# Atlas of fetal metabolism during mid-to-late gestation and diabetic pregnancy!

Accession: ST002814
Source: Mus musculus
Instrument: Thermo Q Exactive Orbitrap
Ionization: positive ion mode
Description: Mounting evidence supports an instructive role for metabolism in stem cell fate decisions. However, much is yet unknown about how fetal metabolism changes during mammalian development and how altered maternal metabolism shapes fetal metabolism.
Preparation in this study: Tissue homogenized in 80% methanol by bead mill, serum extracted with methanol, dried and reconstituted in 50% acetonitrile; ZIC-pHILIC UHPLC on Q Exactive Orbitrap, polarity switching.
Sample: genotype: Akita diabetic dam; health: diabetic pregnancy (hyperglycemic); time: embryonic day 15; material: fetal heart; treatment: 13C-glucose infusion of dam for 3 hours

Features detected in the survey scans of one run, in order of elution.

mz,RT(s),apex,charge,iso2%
154.0266,358,9.9e4,-,-
354.2022,358,9.4e4,-,-
498.2806,358,4.5e4,-,-
381.1800,358,4.2e4,-,-
174.0388,358,3.8e4,-,-
399.1621,358,3.4e4,-,-
218.1137,358,2.7e4,-,-
247.1288,358,1.4e4,-,-
215.1756,361,1.2e5,-,-
445.1651,361,7.0e4,-,-
253.1161,361,6.6e4,-,-
786.1649,361,5.8e4,-,-
422.1587,361,4.6e4,-,-
211.1055,361,4.4e4,-,-
111.0558,361,4.1e4,-,-
246.0948,361,2.6e4,-,-
220.0931,361,2.5e4,-,-
310.1072,361,2.5e4,-,-
231.1715,361,2.4e4,-,-
227.0794,361,2.1e4,-,-
261.1208,361,2.1e4,-,-
406.1263,361,2.0e4,-,-
235.1695,361,1.6e4,-,-
284.0989,364,1.4e5,-,-
172.1205,364,1.3e5,-,-
306.0808,364,8.1e4,-,-
147.0443,364,4.0e4,-,-
186.1240,364,2.1e4,-,-
434.0387,364,1.7e4,-,-
173.0921,368,1.5e5,-,-
116.0906,368,1.3e5,-,-
115.9720,368,9.1e4,-,-
116.1436,368,5.2e4,-,-
260.1970,368,4.2e4,-,-
371.1222,368,4.1e4,-,-
119.0494,368,4.0e4,-,-
262.1288,368,2.9e4,-,-
226.0452,371,1.1e5,-,-
204.0631,371,9.0e4,-,-
152.0475,371,8.7e4,-,-
